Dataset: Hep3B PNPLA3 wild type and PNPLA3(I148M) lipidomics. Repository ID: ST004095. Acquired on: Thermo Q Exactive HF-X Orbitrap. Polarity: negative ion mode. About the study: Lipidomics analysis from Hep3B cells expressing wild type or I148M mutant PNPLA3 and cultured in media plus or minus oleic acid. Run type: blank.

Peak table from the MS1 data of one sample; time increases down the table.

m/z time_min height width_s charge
249.0322 11.19 8.6e3 15 -
576.8636 11.21 2.1e4 11 -
717.6118 11.21 1.8e4 33 -
398.3721 11.21 1.6e4 13 -
396.8913 11.21 1.2e4 8 -
420.9758 11.21 1.1e4 6 -
346.9681 11.21 1.0e4 9 -
241.1081 11.21 9.7e3 8 -
717.5744 11.21 9.2e3 6 -
400.9095 11.22 1.1e4 28 -
760.5865 11.24 1.8e4 19 -
858.5733 11.25 1.5e4 10 -
285.0005 11.25 1.4e4 19 -
204.0410 11.25 1.4e4 17 -
371.1532 11.25 1.3e4 32 -
233.9359 11.25 8.4e3 5 -
536.8849 11.27 1.5e4 8 -
270.8601 11.27 1.4e4 19 -
330.0365 11.27 1.2e4 7 -
634.8942 11.28 1.9e4 28 -
213.0766 11.28 1.2e4 6 -
214.3283 11.30 3.7e4 46 -
271.2281 11.30 2.3e4 93 -
670.8644 11.30 1.4e4 21 -
469.4263 11.30 1.3e4 25 -
332.9220 11.30 1.3e4 6 -
424.9128 11.30 1.2e4 9 -
327.2179 11.30 1.2e4 12 -
335.8913 11.30 1.1e4 16 -
383.1900 11.31 1.2e4 11 -
271.8615 11.31 1.1e4 9 -
456.4146 11.31 1.0e4 6 -
243.9533 11.31 9.9e3 6 -
248.8880 11.33 1.2e4 13 -
313.1649 11.33 1.2e4 7 -
530.3103 11.33 1.1e4 13 -
210.9921 11.33 7.7e3 5 -
295.9514 11.33 7.5e3 5 -
214.3227 11.34 3.3e4 8 -
215.1380 11.34 1.3e4 18 -
773.6422 11.34 1.2e4 9 -
640.9119 11.34 1.1e4 14 -
394.8918 11.34 1.0e4 8 -
795.6345 11.36 1.8e4 20 -
217.1122 11.36 1.5e4 33 -
229.0077 11.36 1.4e4 5 -
271.1919 11.36 1.2e4 22 -
285.9089 11.36 9.9e3 6 -
300.9201 11.36 8.8e3 5 -
473.2828 11.37 1.4e4 11 -
829.1135 11.37 1.3e4 8 -
224.9989 11.37 1.3e4 24 -
676.8822 11.37 1.3e4 22 -
644.8521 11.39 2.4e4 9 -
758.5877 11.39 1.7e4 25 -
390.8714 11.39 1.2e4 16 -
286.0268 11.39 1.1e4 15 -
656.8864 11.40 1.3e4 33 -
492.9003 11.40 1.0e4 12 -
504.8654 11.43 1.3e4 5 -
243.4962 11.43 1.0e4 7 -
743.6342 11.45 3.5e4 42 1
811.6202 11.45 2.2e4 22 1
455.1541 11.45 1.0e4 6 -
213.1129 11.45 9.6e3 6 -
210.9160 11.46 1.8e4 21 -
269.2123 11.46 1.3e4 18 -
537.5258 11.46 1.3e4 27 -
686.8399 11.46 1.2e4 4 -
640.9127 11.46 1.1e4 12 -
328.9034 11.46 1.1e4 11 -
437.4003 11.46 9.3e3 6 -
576.8636 11.48 1.5e4 35 -
330.0362 11.51 1.3e4 16 -
835.0434 11.51 1.3e4 10 -
285.0005 11.51 1.2e4 10 -
488.8934 11.51 1.2e4 8 -
230.9860 11.53 2.1e4 75 -
297.2436 11.53 1.5e4 9 -
260.9163 11.53 1.5e4 25 -
340.2035 11.54 1.4e4 16 -
299.2231 11.54 1.1e4 6 -
274.8961 11.54 9.6e3 13 -
602.8768 11.56 1.8e4 75 -
657.4754 11.56 9.5e3 9 -
257.1758 11.57 1.5e4 31 -
294.9823 11.57 1.4e4 27 -
404.9307 11.57 1.3e4 19 -
862.5953 11.57 1.3e4 8 -
711.6536 11.57 1.0e4 7 -
394.8923 11.57 9.3e3 8 -
243.1237 11.60 1.6e4 6 -
333.0953 11.60 1.1e4 15 -
270.8601 11.62 2.2e4 31 -
235.0848 11.62 1.5e4 16 -
229.1080 11.63 2.1e4 52 -
248.8874 11.63 1.1e4 10 -
795.6332 11.65 1.5e4 6 -
644.8512 11.65 1.4e4 9 -
231.9249 11.65 1.3e4 9 -
400.9094 11.66 1.6e4 41 -
499.4362 11.66 1.5e4 30 -
468.8969 11.66 1.5e4 16 -
604.8726 11.66 1.3e4 16 -
841.6296 11.68 1.5e4 11 -
277.1447 11.68 1.4e4 57 -
774.6398 11.69 1.8e4 12 -
373.0503 11.69 1.4e4 16 -
843.5473 11.69 1.4e4 8 -
229.0077 11.69 1.2e4 14 -
332.9220 11.69 1.0e4 14 -
335.8912 11.71 1.3e4 15 -
871.6250 11.72 2.0e4 16 -
215.0046 11.72 1.9e4 49 -
241.1079 11.72 1.2e4 13 -
240.8706 11.72 1.1e4 10 -
297.1616 11.72 1.0e4 5 -
717.6123 11.74 1.2e4 11 -
437.4001 11.74 1.2e4 4 -
213.1129 11.74 1.2e4 14 -
826.6375 11.75 2.1e4 18 -
294.1796 11.75 1.7e4 56 -
243.1237 11.75 1.5e4 26 -
773.6412 11.75 1.2e4 8 -
210.9161 11.77 1.4e4 16 -
257.1395 11.77 1.3e4 7 -
811.6199 11.77 1.2e4 9 -
269.8613 11.78 1.5e4 9 -
757.6471 11.80 2.5e4 12 -
760.5856 11.80 2.0e4 30 -
207.9309 11.80 1.9e4 26 -
691.5556 11.80 1.7e4 41 -
266.8622 11.80 1.2e4 15 -
297.2434 11.80 1.2e4 6 -
315.1161 11.80 1.2e4 7 -
499.1569 11.80 1.0e4 10 -
313.1651 11.80 1.0e4 9 -
456.4138 11.80 9.9e3 7 -
233.1545 11.81 1.7e4 44 -
215.1381 11.83 1.4e4 11 -
269.2125 11.83 1.4e4 21 -
286.0270 11.83 1.2e4 12 -
283.1918 11.83 1.1e4 14 -
484.4454 11.83 9.9e3 9 -
330.0362 11.83 9.9e3 8 -
332.9221 11.84 1.6e4 14 -
472.9187 11.84 1.5e4 22 -
650.8686 11.86 2.2e4 61 -
717.6118 11.86 1.6e4 31 -
466.9024 11.86 1.1e4 7 -
527.4672 11.87 1.3e4 13 -
816.5652 11.90 2.6e4 141 -
473.2829 11.90 1.7e4 16 -
534.8884 11.90 1.7e4 11 -
399.1843 11.90 1.1e4 10 -
333.0953 11.90 1.1e4 11 -
492.9006 11.92 1.7e4 31 -
217.1122 11.92 1.5e4 16 -
394.8921 11.92 9.6e3 9 -
383.3536 11.93 1.2e4 7 -
496.4826 11.93 1.2e4 5 -
213.0766 11.93 1.2e4 15 -
531.4088 11.93 9.4e3 5 -
1168.2585 11.95 2.3e4 5 -
841.6325 11.95 1.5e4 12 -
749.6123 11.95 1.0e4 8 -
488.0006 11.95 9.2e3 7 -
311.2230 11.96 1.5e4 54 -
628.8770 11.96 1.4e4 12 -
816.6078 11.96 1.2e4 11 -
227.1289 11.96 1.0e4 9 -
274.0881 11.98 1.8e4 114 -
239.1289 11.98 1.5e4 40 -
373.0504 11.98 1.4e4 18 -
409.3116 11.98 1.3e4 10 -
235.0849 11.98 1.3e4 20 -
560.8883 11.98 1.2e4 10 -
550.8645 11.99 1.9e4 25 -
246.0928 11.99 1.8e4 41 -
210.9919 11.99 1.4e4 27 -
269.8614 11.99 1.3e4 9 -
462.8799 11.99 1.1e4 9 -
207.9309 12.01 1.8e4 15 -
656.8854 12.02 1.7e4 6 -
424.9117 12.02 1.6e4 15 -
303.9136 12.02 1.5e4 15 -
524.9324 12.02 1.4e4 12 -
243.9532 12.02 1.4e4 14 -
273.0342 12.02 1.3e4 8 -
204.0411 12.02 1.2e4 10 -
242.9213 12.04 1.9e4 40 -
482.8766 12.04 1.4e4 33 -
396.8914 12.04 1.3e4 5 -
845.5358 12.04 1.3e4 14 -
371.1533 12.04 1.2e4 12 -
430.0697 12.04 1.1e4 10 -
323.1226 12.04 1.0e4 11 -
771.5804 12.06 1.4e4 8 -
239.9031 12.06 1.4e4 15 -
215.0047 12.07 1.7e4 17 -
297.1619 12.07 1.4e4 10 -
257.1396 12.09 1.4e4 14 -
213.1129 12.09 1.3e4 6 -
640.9119 12.09 1.1e4 16 -
260.0358 12.10 1.5e4 20 -
216.9807 12.10 1.3e4 34 -
576.8642 12.12 1.8e4 38 -
229.0899 12.12 1.3e4 8 -
313.1651 12.12 1.0e4 14 -
499.4362 12.13 1.3e4 6 -
404.9299 12.13 1.1e4 6 -
481.3326 12.15 1.7e4 26 -
812.5858 12.16 2.0e4 90 -
280.0553 12.16 1.8e4 9 -
506.9820 12.16 1.6e4 18 -
510.4971 12.16 1.6e4 9 -
277.1447 12.16 1.2e4 21 -
236.1053 12.18 2.1e4 13 -
629.4440 12.18 1.3e4 18 -
330.0364 12.18 1.1e4 7 -
363.8764 12.18 9.6e3 7 -
212.8817 12.18 9.5e3 5 -
312.1722 12.19 3.1e4 39 -
488.8938 12.19 1.2e4 13 -
551.5408 12.19 1.2e4 7 -
306.9193 12.19 1.2e4 13 -
484.4456 12.21 1.6e4 18 -
628.8761 12.21 1.3e4 13 -
465.4314 12.21 1.2e4 15 -
248.8887 12.21 1.1e4 30 -
260.9163 12.22 2.0e4 5 -
242.9058 12.22 1.8e4 95 -
527.4670 12.22 1.6e4 14 -
285.9087 12.22 1.5e4 47 -
371.1534 12.22 1.5e4 15 -
257.1760 12.24 1.8e4 19 -
396.8914 12.25 2.0e4 13 -
716.6168 12.25 2.0e4 95 -
686.8395 12.25 1.8e4 21 -
858.5747 12.25 1.7e4 25 -
294.1795 12.25 1.7e4 14 -
499.1571 12.25 1.2e4 10 -
217.1123 12.27 1.6e4 21 -
201.9404 12.27 1.3e4 9 -
749.6165 12.28 1.7e4 15 -
492.9005 12.28 1.6e4 8 -
534.8887 12.28 1.5e4 17 -
373.0506 12.28 1.5e4 14 -
230.9099 12.28 1.3e4 9 -
218.9633 12.30 1.2e4 5 -
248.8870 12.30 1.1e4 4 -
213.0766 12.30 8.9e3 6 -
340.2033 12.31 1.7e4 55 -
260.0359 12.31 1.2e4 10 -
336.9421 12.31 1.0e4 21 -
242.9498 12.33 1.4e4 7 -
226.9847 12.33 1.1e4 10 -
692.8567 12.34 1.8e4 19 -
805.6663 12.36 2.9e4 15 1
497.4583 12.36 1.9e4 36 -
851.6564 12.36 1.8e4 7 -
210.9160 12.36 1.5e4 15 -
754.6702 12.36 1.4e4 9 -
530.8680 12.36 1.3e4 9 -
737.6787 12.37 2.4e4 15 -
265.1481 12.37 1.9e4 34 -
412.3882 12.37 1.3e4 4 -
224.9989 12.37 1.3e4 16 -
286.0268 12.37 1.3e4 10 -
691.5566 12.40 1.4e4 11 -
203.0920 12.42 9.7e3 5 -
496.4825 12.44 1.4e4 5 -
330.0363 12.44 1.3e4 7 -
618.8519 12.45 1.8e4 26 -
215.0047 12.45 1.5e4 12 -
712.8426 12.45 1.2e4 6 -
296.9816 12.47 1.6e4 29 -
243.9468 12.47 1.4e4 14 -
510.4976 12.47 1.2e4 12 -
231.9248 12.47 1.2e4 13 -
214.3423 12.48 2.6e4 8 -
841.6300 12.48 1.9e4 25 -
229.1080 12.48 1.6e4 36 -
218.9632 12.48 1.5e4 8 -
243.9532 12.48 1.3e4 7 -
383.3534 12.48 1.2e4 18 -
572.8538 12.48 1.0e4 11 -
203.9361 12.50 1.8e4 91 -
656.8859 12.50 1.7e4 25 -
333.0955 12.50 1.4e4 8 -
466.9012 12.50 1.3e4 14 -
306.9194 12.50 1.2e4 7 -
465.4312 12.50 1.1e4 9 -
862.5946 12.51 1.7e4 16 -
412.3879 12.51 1.4e4 7 -
560.8881 12.51 1.4e4 5 -
239.9027 12.51 1.1e4 10 -
536.8845 12.53 2.1e4 9 -
257.9392 12.53 1.4e4 22 -
204.0410 12.53 1.3e4 14 -
280.0552 12.53 1.3e4 13 -
248.8881 12.53 1.2e4 11 -
266.8622 12.54 1.3e4 5 -
228.9635 12.54 1.1e4 12 -
204.9566 12.54 1.0e4 8 -
396.8907 12.54 9.6e3 8 -
670.8654 12.56 1.6e4 17 -
530.3105 12.56 1.4e4 23 -
249.0323 12.56 1.1e4 21 -
539.5051 12.57 1.6e4 28 -
213.0766 12.57 1.0e4 10 -
272.8608 12.59 2.0e4 44 -
243.1237 12.59 1.8e4 28 -
269.2125 12.59 1.6e4 7 -
225.1131 12.59 1.4e4 10 -
235.0848 12.60 1.5e4 12 -
215.1380 12.60 1.4e4 9 -
269.8612 12.60 1.4e4 32 -
385.9389 12.60 1.4e4 7 -
241.1081 12.60 1.0e4 15 -
295.9524 12.60 8.9e3 8 -
311.2230 12.62 1.7e4 23 -
816.6080 12.62 1.7e4 7 -
277.1447 12.62 1.7e4 23 -
468.8968 12.62 1.6e4 29 -
213.1129 12.62 1.5e4 7 -
297.2436 12.62 1.2e4 5 -
299.2593 12.63 1.4e4 23 -
217.0715 12.63 1.2e4 9 -
800.6133 12.65 2.2e4 26 -
846.6004 12.65 2.1e4 15 -
242.9213 12.65 1.7e4 30 -
315.1161 12.66 1.1e4 7 -
229.0898 12.66 9.1e3 11 -
484.4455 12.68 1.6e4 23 -
221.1545 12.69 1.8e4 56 -
387.1031 12.71 1.5e4 23 -
285.9088 12.72 1.5e4 28 -
355.1588 12.72 1.3e4 13 -
556.8808 12.74 2.2e4 14 -
400.9094 12.74 2.2e4 33 -
841.6286 12.74 1.9e4 16 -
210.9162 12.74 1.7e4 8 -
795.6351 12.74 1.6e4 5 -
488.8934 12.75 1.9e4 26 -
302.8271 12.75 1.7e4 7 -
299.2592 12.75 1.3e4 5 -
585.3434 12.75 1.1e4 8 -
697.5092 12.77 3.2e4 13 -
239.0924 12.77 2.5e4 36 -
640.9119 12.77 1.9e4 13 -
510.4975 12.77 1.8e4 16 -
216.9808 12.77 1.4e4 23 -
383.1896 12.77 1.1e4 6 -
328.1280 12.78 1.7e4 105 -
273.0344 12.78 1.3e4 8 -
367.9067 12.80 2.5e4 33 -
294.1794 12.80 1.9e4 27 -
230.9860 12.80 1.6e4 23 -
396.8912 12.80 1.3e4 8 -
649.5462 12.81 1.8e4 9 -
280.0552 12.81 1.7e4 4 -
233.9899 12.81 1.6e4 39 -
224.9991 12.81 1.2e4 8 -
573.4954 12.83 3.2e4 16 -
246.0929 12.83 1.4e4 6 -
499.1571 12.83 1.1e4 7 -
473.2825 12.84 2.3e4 32 -
496.4819 12.84 1.9e4 22 -
472.9184 12.84 1.9e4 56 -
536.8844 12.84 1.4e4 9 -
692.8563 12.87 2.5e4 13 -
469.4264 12.87 1.7e4 70 -
649.4824 12.89 2.1e4 11 -
217.1122 12.89 1.9e4 21 -
271.2280 12.90 2.3e4 4 -
527.4670 12.93 3.0e4 19 -
313.2385 12.94 3.0e4 20 -
359.0709 12.94 2.7e4 16 -
758.6498 12.94 2.6e4 13 -
242.4978 12.96 3.8e4 12 -
280.8985 12.96 3.7e4 18 -
426.4038 12.96 3.6e4 24 -
302.8307 12.96 3.5e4 12 -
207.0884 12.96 3.5e4 22 -
440.8887 12.96 3.1e4 18 -
618.8517 12.96 3.0e4 8 -
249.0334 12.96 2.8e4 12 -
1127.7901 12.96 2.6e4 8 -
211.0972 12.96 2.4e4 31 -
430.9306 12.97 3.8e4 24 -
624.8681 12.99 3.4e4 19 -
1145.8535 12.99 3.1e4 7 -
233.1546 13.02 2.5e4 18 -
212.9988 13.03 3.2e4 25 -
315.2540 13.03 2.9e4 19 -
236.1051 13.03 2.7e4 9 -
473.2827 13.06 3.0e4 13 -
573.4953 13.06 2.6e4 11 -
283.1915 13.08 2.1e4 6 -
